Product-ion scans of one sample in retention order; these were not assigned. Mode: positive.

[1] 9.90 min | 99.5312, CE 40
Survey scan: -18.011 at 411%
56.9650; 100 | 83.0129; 84

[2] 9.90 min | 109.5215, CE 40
87.0040; 100 | 96.0092; 26 | 86.0063; 6 | 72.9370; 6 | 77.9987; 4

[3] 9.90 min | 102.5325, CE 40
56.9651; 100 | 88.0231; 36 | 79.0179; 24 | 61.0398; 9 | 60.0448; 5

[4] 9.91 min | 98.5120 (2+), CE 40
56.9652; 100 | 57.0451; 83 | 113.9635; 27 | 87.0040; 24 | 72.0443; 22 | 56.0497; 15 | 57.0533; 14 | 120.1695; 14 | 120.1139; 14 | 180.9025; 13

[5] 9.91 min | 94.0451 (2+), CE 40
71.0291; 100 | 80.0344; 45 | 59.5213; 16 | 71.5297; 14 | 68.5265; 14 | 82.5371; 11 | 80.5351; 8 | 72.0280; 6 | 100.0242; 4

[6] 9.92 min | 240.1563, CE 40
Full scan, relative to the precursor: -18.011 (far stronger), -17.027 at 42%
63.3783; 100 | 71.2527; 98 | 78.6714; 94 | 61.6169; 91 | 101.1318; 91 | 55.4906; 90 | 143.1419; 89

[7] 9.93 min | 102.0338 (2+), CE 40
56.9651; 100 | 67.5100; 40 | 76.5151; 37 | 60.0446; 35 | 88.0232; 33 | 79.0177; 21 | 61.0398; 13 | 58.5049; 10 | 85.5206; 6

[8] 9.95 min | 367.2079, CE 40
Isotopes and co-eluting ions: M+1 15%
367.2110; 100 | 156.9140; 14 | 191.4964; 14 | 268.5361; 14 | 208.1722; 14 | 192.2844; 13 | 97.3334; 13

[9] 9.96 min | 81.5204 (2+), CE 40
56.9651; 100 | 76.5153; 99 | 119.3710; 50 | 59.0346; 48 | 61.7490; 45 | 71.6972; 45

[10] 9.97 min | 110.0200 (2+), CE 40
87.0040; 100 | 113.9635; 30 | 96.0094; 25 | 131.9740; 20 | 86.5058; 6 | 98.5122; 6 | 72.9371; 5 | 87.5056; 5 | 77.9988; 5 | 97.0095; 4

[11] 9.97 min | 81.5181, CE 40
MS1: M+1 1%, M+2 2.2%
56.9651; 100 | 76.5153; 62 | 54.0343; 31 | 67.5100; 26

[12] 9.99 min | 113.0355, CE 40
98.0072; 100 | 99.0060; 62 | 89.0021; 49 | 91.0008; 18 | 71.0495; 13 | 95.9533; 11

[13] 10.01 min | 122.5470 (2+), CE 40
88.0232; 100 | 56.9651; 82 | 79.0179; 77 | 67.5100; 41 | 76.5151; 41 | 97.0285; 10 | 58.5048; 9 | 70.0125; 8 | 99.5310; 7 | 90.5258; 5

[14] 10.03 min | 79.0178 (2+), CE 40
60.0446; 100 | 52.0185; 43 | 135.4786; 24 | 56.9653; 22 | 58.4702; 20 | 123.9270; 19 | 55.7647; 18

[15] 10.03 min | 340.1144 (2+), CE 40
314.6107; 100 | 305.6040; 82 | 422.8096; 77 | 463.2284; 72 | 483.2280; 70 | 415.1906; 68 | 469.9779; 66 | 584.5327; 66 | 86.2997; 64 | 228.5225; 63

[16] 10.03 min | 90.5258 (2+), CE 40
56.9650; 100 | 76.5150; 56 | 67.5101; 25 | 130.4777; 14 | 124.5313; 14 | 119.8731; 13 | 50.7526; 13 | 98.9042; 13 | 104.7033; 12 | 53.6368; 11

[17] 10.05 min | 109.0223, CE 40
87.0040; 100 | 96.0094; 29 | 86.0065; 9 | 72.9371; 5

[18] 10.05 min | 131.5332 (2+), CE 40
97.0096; 100 | 87.0040; 59 | 88.0040; 54 | 98.0072; 27 | 76.5151; 23 | 99.5120; 21 | 85.5204; 19 | 89.0020; 17 | 115.9638; 16 | 133.9744; 16

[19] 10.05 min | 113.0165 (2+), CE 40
98.0072; 100 | 89.0020; 73 | 117.9594; 30 | 91.0009; 29 | 99.0060; 29 | 135.9697; 12 | 72.9375; 10 | 98.5081; 10 | 90.0004; 10 | 107.0127; 9

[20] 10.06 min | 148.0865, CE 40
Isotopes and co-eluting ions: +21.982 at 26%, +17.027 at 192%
64.9273; 100 | 123.9643; 97 | 124.0148; 56 | 148.0866; 36 | 125.9610; 22 | 70.9281; 18 | 71.9688; 17

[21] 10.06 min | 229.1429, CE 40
105.1454; 100 | 118.9667; 98 | 135.0440; 90 | 186.8580; 85 | 109.1001; 84 | 98.0976; 83 | 54.0428; 76

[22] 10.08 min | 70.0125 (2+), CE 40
52.7041; 100 | 115.2388; 92 | 63.0409; 92

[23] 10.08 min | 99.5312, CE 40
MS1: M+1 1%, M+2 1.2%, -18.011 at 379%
56.9649; 100 | 55.0546; 61

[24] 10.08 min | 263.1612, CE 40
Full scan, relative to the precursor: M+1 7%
263.1610; 100 | 56.8936; 22 | 115.9116; 19 | 181.8740; 18

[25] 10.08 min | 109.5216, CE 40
87.0040; 100 | 96.0092; 35 | 72.9370; 7 | 77.9985; 5 | 86.0066; 5

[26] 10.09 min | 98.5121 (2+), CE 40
57.0451; 100 | 56.9651; 84 | 87.0041; 79 | 113.9639; 37 | 72.0444; 34 | 131.9740; 26 | 121.8097; 16 | 130.4986; 16 | 72.8861; 16 | 193.4965; 15

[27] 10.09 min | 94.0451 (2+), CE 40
71.0291; 100 | 80.0343; 41 | 59.5213; 19 | 68.5265; 13 | 71.5297; 13 | 82.5370; 9 | 72.0279; 8 | 80.5350; 7 | 100.0242; 4

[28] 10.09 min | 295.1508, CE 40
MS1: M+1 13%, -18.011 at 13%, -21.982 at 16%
165.2478; 100 | 242.3518; 100 | 83.3801; 98 | 95.9561; 98 | 162.4125; 96 | 145.6230; 91 | 66.9487; 90

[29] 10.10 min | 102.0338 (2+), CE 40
56.9651; 100 | 76.5151; 54 | 88.0231; 42 | 60.0447; 40 | 67.5101; 36 | 79.0177; 20 | 85.5204; 9 | 58.5048; 8 | 61.0398; 8 | 59.0606; 7

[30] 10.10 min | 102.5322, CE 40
56.9651; 100 | 88.0232; 38 | 79.0179; 29 | 61.0398; 11 | 70.0125; 5

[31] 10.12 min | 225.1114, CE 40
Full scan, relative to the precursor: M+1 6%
84.9596; 100 | 225.1123; 79 | 117.9797; 66 | 116.9717; 60 | 113.9639; 44 | 161.9691; 14 | 131.9740; 14 | 162.0071; 13 | 102.9705; 10 | 159.9685; 10

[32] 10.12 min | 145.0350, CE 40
121.9659; 100 | 122.0191; 88 | 62.9294; 65 | 97.0078; 23 | 90.0194; 14 | 84.9598; 12 | 81.0142; 8 | 60.9580; 7 | 78.9973; 4

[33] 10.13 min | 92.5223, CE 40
86.8814; 100

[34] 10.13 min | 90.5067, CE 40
56.9650; 100 | 67.5100; 70 | 76.5151; 66 | 78.4040; 16 | 54.4978; 15 | 71.3848; 14 | 56.0905; 14 | 85.0578; 14 | 61.0346; 14

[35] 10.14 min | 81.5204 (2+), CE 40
56.9651; 100 | 67.5100; 38 | 54.0343; 31 | 62.5052; 30 | 104.0506; 26 | 148.8179; 26 | 87.0827; 23 | 66.9841; 23 | 78.0339; 23 | 86.4765; 22

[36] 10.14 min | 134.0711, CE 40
99.0058; 100 | 90.0005; 64 | 134.0709; 64 | 100.0058; 47 | 108.0115; 17 | 106.0654; 13 | 91.0007; 12 | 91.9832; 11 | 71.0295; 11

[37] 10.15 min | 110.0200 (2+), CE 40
87.0040; 100 | 96.0092; 27 | 113.9635; 26 | 131.9740; 18 | 98.5121; 7 | 86.5057; 6 | 77.9985; 6 | 97.0093; 5 | 72.9372; 5 | 87.5056; 4

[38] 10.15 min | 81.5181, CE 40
56.9651; 100 | 54.0342; 70 | 76.5151; 63 | 67.5100; 58

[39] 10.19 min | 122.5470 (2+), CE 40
88.0231; 100 | 56.9650; 84 | 79.0179; 79 | 76.5152; 38 | 67.5099; 37 | 58.5047; 10 | 97.0285; 9 | 70.0125; 7 | 90.5258; 5 | 99.5309; 5

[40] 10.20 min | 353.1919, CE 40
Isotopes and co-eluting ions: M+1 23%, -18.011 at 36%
230.1387; 100 | 155.7204; 77 | 177.2016; 74 | 126.2261; 73 | 164.4638; 71 | 53.6402; 70

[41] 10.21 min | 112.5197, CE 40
98.0072; 100 | 89.0020; 48 | 77.0127; 23 | 86.0179; 19 | 107.0125; 16 | 99.0059; 9 | 56.9652; 7 | 90.0005; 6 | 97.0096; 6 | 60.9858; 4

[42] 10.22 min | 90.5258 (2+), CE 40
56.9651; 100 | 76.5153; 37 | 67.5100; 28 | 174.9117; 17 | 84.1767; 17 | 113.7438; 17 | 79.3328; 16 | 60.7022; 15 | 112.4920; 15 | 82.9089; 14

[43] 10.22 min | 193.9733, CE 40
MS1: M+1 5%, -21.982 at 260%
135.0437; 100 | 107.0488; 29 | 79.8818; 16 | 165.8127; 15

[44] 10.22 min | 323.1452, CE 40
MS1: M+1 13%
323.1461; 100 | 140.1722; 28 | 242.7834; 26 | 79.9570; 23 | 175.1589; 21 | 109.0283; 21 | 89.0903; 20 | 111.0973; 20

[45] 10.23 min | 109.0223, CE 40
87.0040; 100 | 96.0092; 31 | 86.0065; 12 | 74.9977; 6 | 77.9985; 6 | 72.9371; 5

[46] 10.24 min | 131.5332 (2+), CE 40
97.0096; 100 | 88.0041; 50 | 87.0040; 42 | 98.0072; 24 | 76.5151; 20 | 99.5121; 18 | 85.5204; 17 | 115.9638; 17 | 133.9745; 16 | 96.0094; 13

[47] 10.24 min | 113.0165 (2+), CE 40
98.0072; 100 | 89.0021; 39 | 99.0062; 39 | 91.0012; 22 | 117.9599; 20 | 135.9699; 20 | 90.0005; 19 | 107.0125; 8 | 118.9672; 8 | 67.0543; 6

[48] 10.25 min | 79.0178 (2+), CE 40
60.0447; 100 | 56.9652; 28 | 91.0992; 20

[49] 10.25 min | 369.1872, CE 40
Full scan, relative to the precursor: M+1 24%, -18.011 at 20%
344.9359; 100 | 301.2628; 93 | 79.0710; 89 | 73.0546; 83

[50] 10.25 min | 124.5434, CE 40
60.9580; 100 | 90.0197; 87 | 81.0144; 63 | 56.9651; 14 | 83.0605; 12 | 58.9610; 12 | 99.0251; 11 | 80.0160; 10 | 89.0212; 10 | 84.0443; 4

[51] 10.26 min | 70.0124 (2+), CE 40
74.7193; 100 | 92.0761; 100 | 119.2192; 99 | 121.1039; 96

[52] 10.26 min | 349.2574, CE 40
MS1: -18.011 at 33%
113.0340; 100 | 171.8219; 79 | 295.2256; 79 | 74.9594; 66

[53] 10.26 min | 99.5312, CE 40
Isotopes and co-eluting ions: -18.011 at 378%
56.9651; 100 | 83.0131; 97 | 72.0443; 82 | 62.0799; 74

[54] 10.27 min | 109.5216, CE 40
87.0040; 100 | 96.0092; 25 | 86.0063; 6 | 77.9986; 6 | 72.9371; 5

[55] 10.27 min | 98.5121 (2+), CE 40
57.0450; 100 | 56.9650; 62 | 87.0041; 61 | 72.0445; 32 | 113.9637; 28 | 56.0500; 14 | 131.9739; 14 | 175.0719; 13 | 71.0793; 13 | 88.0233; 13

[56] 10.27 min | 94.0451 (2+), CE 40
71.0291; 100 | 80.0343; 43 | 59.5213; 19 | 71.5297; 14 | 68.5265; 14 | 82.5371; 10 | 72.0279; 8 | 80.5349; 7

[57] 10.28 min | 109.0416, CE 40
87.0040; 100 | 96.0092; 27 | 86.0063; 10 | 77.9987; 5 | 74.9976; 5

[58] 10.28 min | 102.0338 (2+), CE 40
56.9651; 100 | 76.5151; 48 | 67.5100; 47 | 60.0448; 42 | 88.0232; 41 | 79.0179; 31 | 85.5206; 10 | 61.0398; 9 | 58.5049; 8 | 59.0606; 7

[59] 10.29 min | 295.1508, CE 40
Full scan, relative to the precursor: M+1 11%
92.0828; 100 | 120.9701; 47 | 70.7850; 42 | 115.9466; 41 | 70.5222; 40

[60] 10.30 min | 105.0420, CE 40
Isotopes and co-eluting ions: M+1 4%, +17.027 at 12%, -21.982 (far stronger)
60.9580; 100 | 64.0160; 63 | 105.0449; 59 | 90.0198; 36 | 81.0143; 17 | 58.0655; 15 | 64.9548; 9 | 61.0397; 8

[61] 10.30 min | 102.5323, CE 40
56.9651; 100 | 88.0232; 36 | 79.0177; 19 | 61.0398; 8 | 60.0446; 5 | 97.0285; 4

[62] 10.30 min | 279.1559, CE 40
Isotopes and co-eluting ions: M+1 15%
279.1568; 100 | 238.4310; 20 | 70.7232; 19 | 79.5760; 19 | 108.1912; 19 | 58.8051; 19 | 78.5966; 18

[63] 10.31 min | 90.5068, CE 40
56.9651; 100 | 76.5151; 67 | 67.5100; 39 | 68.6446; 11 | 86.2518; 10 | 57.2919; 9

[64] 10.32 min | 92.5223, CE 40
74.2131; 100 | 57.2974; 98 | 62.9008; 97 | 57.5239; 92 | 89.4013; 90 | 85.4087; 87 | 76.2229; 85

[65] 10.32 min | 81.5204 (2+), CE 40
54.0343; 100 | 56.9651; 93 | 121.9322; 87 | 55.8426; 74 | 51.0941; 69 | 74.1037; 67 | 75.6974; 63

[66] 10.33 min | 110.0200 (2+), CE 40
87.0040; 100 | 113.9634; 29 | 96.0092; 27 | 131.9740; 20 | 86.5056; 9 | 98.5120; 6 | 97.0096; 6 | 87.5055; 6

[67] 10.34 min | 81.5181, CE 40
56.9651; 100 | 54.0343; 52 | 67.5100; 36 | 76.5154; 36 | 64.5899; 26 | 72.4130; 21

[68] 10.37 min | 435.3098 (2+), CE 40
89.0596; 100 | 538.9653; 54 | 337.1113; 51 | 193.9540; 50 | 394.7361; 50 | 79.9644; 49 | 329.2668; 48 | 172.5072; 48 | 154.4691; 47 | 76.0094; 45

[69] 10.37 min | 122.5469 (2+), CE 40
88.0231; 100 | 79.0179; 79 | 56.9650; 76 | 67.5099; 37 | 76.5150; 36 | 58.5048; 9 | 97.0285; 8 | 70.0125; 7 | 99.5310; 6 | 90.5259; 4

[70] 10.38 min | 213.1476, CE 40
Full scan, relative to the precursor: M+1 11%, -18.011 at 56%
149.9405; 100 | 90.9033; 90 | 88.9525; 28 | 167.9505; 20 | 162.1021; 19

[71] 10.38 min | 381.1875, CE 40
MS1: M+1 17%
381.1884; 100 | 211.7975; 67 | 223.3629; 65 | 75.4002; 64 | 71.4852; 58

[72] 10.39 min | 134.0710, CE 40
99.0060; 100 | 134.0707; 54 | 90.0008; 48 | 100.0058; 30 | 119.9573; 12 | 98.0073; 12 | 108.0112; 11 | 71.0293; 11 | 121.9570; 9 | 91.0005; 9

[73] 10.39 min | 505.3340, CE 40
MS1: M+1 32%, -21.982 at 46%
505.3386; 100 | 129.0488; 15 | 109.9287; 13 | 150.8854; 12

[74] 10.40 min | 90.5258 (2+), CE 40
56.9651; 100 | 76.5150; 46 | 67.5100; 32 | 88.0235; 24 | 53.4195; 22 | 59.4322; 22 | 55.9995; 21 | 111.2631; 19

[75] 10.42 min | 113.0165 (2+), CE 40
98.0073; 100 | 89.0021; 77 | 99.0058; 42 | 117.9593; 38 | 91.0009; 37 | 90.0007; 35 | 135.9698; 27 | 98.5076; 11 | 118.9673; 11 | 67.0543; 9

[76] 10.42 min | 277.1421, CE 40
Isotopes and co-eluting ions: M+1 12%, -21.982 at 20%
158.0917; 100 | 70.2981; 89 | 177.8981; 87 | 107.7192; 85 | 132.7766; 79 | 71.0101; 75

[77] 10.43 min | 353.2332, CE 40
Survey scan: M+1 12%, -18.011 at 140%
71.0856; 100 | 148.0866; 83 | 105.0700; 68 | 230.1404; 66 | 74.0143; 53

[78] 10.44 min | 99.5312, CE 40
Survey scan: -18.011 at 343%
55.0185; 100 | 72.0443; 95 | 97.0102; 91 | 83.0129; 81 | 56.0447; 68

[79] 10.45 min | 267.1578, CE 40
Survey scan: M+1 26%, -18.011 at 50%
66.1986; 100 | 253.0073; 87 | 68.2967; 85 | 55.6621; 83 | 50.9324; 79

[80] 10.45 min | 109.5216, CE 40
87.0040; 100 | 96.0094; 23 | 72.9370; 5 | 77.9985; 5 | 86.0066; 4 | 74.9976; 4

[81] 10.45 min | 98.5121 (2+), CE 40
57.0450; 100 | 56.9650; 56 | 72.0444; 25 | 87.0040; 22 | 113.9634; 17 | 131.9742; 13 | 133.4037; 12 | 56.5700; 12 | 83.5180; 12 | 160.5599; 12

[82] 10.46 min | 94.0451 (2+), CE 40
71.0291; 100 | 80.0344; 47 | 59.5214; 20 | 71.5297; 15 | 68.5265; 12 | 82.5371; 10 | 72.0280; 6 | 80.5353; 6 | 100.0242; 4

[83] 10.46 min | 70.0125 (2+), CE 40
76.3644; 100

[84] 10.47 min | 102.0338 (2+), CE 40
56.9651; 100 | 67.5100; 45 | 88.0231; 44 | 60.0448; 38 | 76.5151; 37 | 79.0180; 29 | 61.0397; 14 | 85.5201; 8 | 59.0606; 8 | 58.5049; 7

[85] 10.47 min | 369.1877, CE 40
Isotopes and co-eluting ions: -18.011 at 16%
277.2160; 100 | 92.0760; 55 | 95.0495; 50 | 151.1124; 44 | 369.1880; 35 | 81.0701; 33 | 337.8346; 30 | 143.0419; 29 | 336.1186; 28 | 113.1033; 27

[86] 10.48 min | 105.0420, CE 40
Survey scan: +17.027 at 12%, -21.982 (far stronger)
60.9580; 100 | 105.0449; 60 | 64.0159; 50 | 58.0654; 26 | 90.0195; 14 | 81.0144; 12 | 61.0398; 11 | 92.0823; 8

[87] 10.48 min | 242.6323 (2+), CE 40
56.9651; 100 | 231.1237; 50 | 81.0698; 31 | 107.9207; 28 | 222.1183; 26 | 274.5643; 26 | 413.5797; 25 | 309.7695; 25 | 51.2697; 23 | 200.1179; 23

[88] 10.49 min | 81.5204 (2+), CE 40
76.5154; 100 | 54.0341; 93 | 56.9651; 75 | 68.8272; 52 | 79.2802; 47

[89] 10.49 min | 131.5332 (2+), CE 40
97.0096; 100 | 88.0043; 55 | 87.0040; 35 | 98.0072; 24 | 99.5121; 19 | 115.9638; 17 | 106.0146; 17 | 133.9744; 17 | 76.5151; 15 | 85.5206; 15

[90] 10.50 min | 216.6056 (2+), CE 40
151.9386; 100 | 147.1263; 62 | 111.4443; 60 | 179.7668; 52 | 61.8897; 52 | 87.0638; 52 | 116.8854; 51

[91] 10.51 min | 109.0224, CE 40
87.0040; 100 | 96.0094; 29 | 86.0065; 11 | 74.9978; 7 | 72.9372; 5 | 77.9989; 4

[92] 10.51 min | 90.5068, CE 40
56.9650; 100 | 76.5151; 64 | 67.5100; 17

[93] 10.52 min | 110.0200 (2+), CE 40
87.0041; 100 | 113.9636; 29 | 96.0092; 26 | 131.9741; 19 | 98.5119; 8 | 86.5055; 7 | 97.0096; 7 | 87.5060; 5 | 88.0042; 5 | 72.9371; 4

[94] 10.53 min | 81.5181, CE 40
56.9651; 100 | 54.0341; 68 | 76.5151; 67 | 67.5100; 28 | 61.3010; 14 | 68.1087; 14 | 63.5555; 14

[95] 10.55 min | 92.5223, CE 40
61.7153; 100 | 50.8157; 85 | 63.8057; 78

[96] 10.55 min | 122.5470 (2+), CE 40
88.0231; 100 | 79.0179; 83 | 56.9650; 82 | 67.5099; 40 | 76.5150; 38 | 97.0285; 10 | 58.5048; 10 | 70.0125; 7 | 99.5309; 7 | 85.5205; 5

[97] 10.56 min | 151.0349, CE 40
97.0097; 100 | 88.0041; 59 | 115.9643; 28 | 128.0191; 25 | 100.0242; 24 | 105.0032; 22 | 86.9928; 12 | 123.0136; 10 | 106.0149; 10 | 118.0348; 10

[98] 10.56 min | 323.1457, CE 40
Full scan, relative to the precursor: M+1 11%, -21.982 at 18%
206.6481; 100 | 216.6591; 100 | 56.3505; 100 | 196.9269; 99 | 119.6161; 95 | 76.0572; 90 | 75.1339; 86 | 69.4109; 85

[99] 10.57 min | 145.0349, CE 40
121.9660; 100 | 62.9293; 65 | 122.0191; 55 | 97.0076; 14 | 90.0197; 12 | 84.9597; 11 | 60.9579; 6

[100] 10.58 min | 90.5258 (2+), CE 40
56.9651; 100 | 76.5151; 37 | 73.3664; 19 | 105.9209; 18

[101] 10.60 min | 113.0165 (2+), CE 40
98.0072; 100 | 89.0019; 74 | 99.0060; 37 | 117.9596; 35 | 91.0009; 24 | 135.9703; 22 | 90.0006; 18 | 119.9568; 16 | 100.5101; 9 | 107.0127; 7

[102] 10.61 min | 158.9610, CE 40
55.9347; 100 | 146.9614; 48 | 72.9372; 39 | 76.9332; 11 | 90.9480; 10 | 59.0467; 9

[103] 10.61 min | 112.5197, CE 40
98.0070; 100 | 89.0019; 44 | 99.0059; 16 | 56.9650; 9 | 77.0126; 9 | 107.0124; 7 | 90.0008; 5 | 86.0180; 4 | 67.0541; 4 | 56.9477; 4

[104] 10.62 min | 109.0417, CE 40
87.0040; 100 | 96.0094; 26 | 86.0063; 10 | 77.9988; 6 | 72.9373; 5 | 74.9977; 5

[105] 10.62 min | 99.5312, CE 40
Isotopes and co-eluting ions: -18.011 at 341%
76.5156; 100 | 78.3285; 84 | 53.9841; 82 | 70.2768; 75

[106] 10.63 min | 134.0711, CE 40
99.0059; 100 | 90.0005; 63 | 134.0703; 48 | 100.0055; 41 | 119.9572; 35 | 98.0076; 30 | 91.0004; 29 | 108.0111; 10 | 89.0017; 10 | 80.0346; 9

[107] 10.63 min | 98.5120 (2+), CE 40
57.0450; 100 | 56.9651; 44 | 56.0497; 24 | 72.0445; 20 | 87.0040; 18 | 57.0530; 18 | 161.2459; 12 | 173.9664; 12 | 96.6319; 12 | 107.8924; 12

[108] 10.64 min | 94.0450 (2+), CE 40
71.0291; 100 | 80.0343; 44 | 59.5213; 18 | 68.5265; 14 | 82.5371; 13 | 71.5298; 12 | 72.0279; 6 | 80.5348; 5 | 100.0243; 4

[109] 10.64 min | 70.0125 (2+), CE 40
91.5305; 100

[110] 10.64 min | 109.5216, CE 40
87.0040; 100 | 96.0094; 26 | 77.9985; 6 | 72.9372; 5 | 86.0063; 5 | 74.9977; 4

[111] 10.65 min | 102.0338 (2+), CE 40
56.9651; 100 | 60.0446; 58 | 76.5151; 47 | 88.0231; 46 | 67.5101; 36 | 79.0178; 29 | 61.0399; 13 | 59.0606; 11 | 85.5201; 9 | 58.5048; 7

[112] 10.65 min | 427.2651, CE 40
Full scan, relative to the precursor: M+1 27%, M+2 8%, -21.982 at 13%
427.2693; 100 | 279.6902; 11 | 149.0227; 11 | 412.0754; 10 | 239.9129; 10 | 86.1198; 10 | 182.1640; 9 | 222.9927; 9 | 112.9062; 9 | 124.9142; 9

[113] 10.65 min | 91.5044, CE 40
56.9651; 100 | 70.3920; 52 | 67.6125; 51

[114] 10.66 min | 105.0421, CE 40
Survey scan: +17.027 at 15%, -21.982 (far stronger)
60.9580; 100 | 105.0448; 85 | 64.0160; 45 | 90.0198; 38 | 58.0655; 33 | 81.0144; 14

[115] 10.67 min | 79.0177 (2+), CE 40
60.0447; 100 | 52.0184; 52 | 135.6381; 24 | 108.6220; 23 | 133.3828; 23 | 121.0079; 22 | 107.5621; 20

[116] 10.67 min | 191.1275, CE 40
128.0193; 100 | 146.0293; 23 | 100.0245; 23 | 118.0348; 22 | 142.0219; 21 | 73.0648; 21

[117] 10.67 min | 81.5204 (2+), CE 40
56.9650; 100 | 54.0341; 79 | 92.0762; 76 | 76.5154; 59 | 116.3864; 53 | 74.1625; 44 | 88.4654; 42 | 87.0721; 38 | 57.5376; 35

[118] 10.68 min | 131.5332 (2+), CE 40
97.0096; 100 | 88.0041; 53 | 87.0041; 29 | 98.0069; 27 | 99.5121; 20 | 115.9638; 15 | 133.9744; 15 | 106.0146; 13 | 89.0019; 13 | 76.5151; 12

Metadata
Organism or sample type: Canis lupus familiaris
Instrument: Thermo Q Exactive Orbitrap
Sample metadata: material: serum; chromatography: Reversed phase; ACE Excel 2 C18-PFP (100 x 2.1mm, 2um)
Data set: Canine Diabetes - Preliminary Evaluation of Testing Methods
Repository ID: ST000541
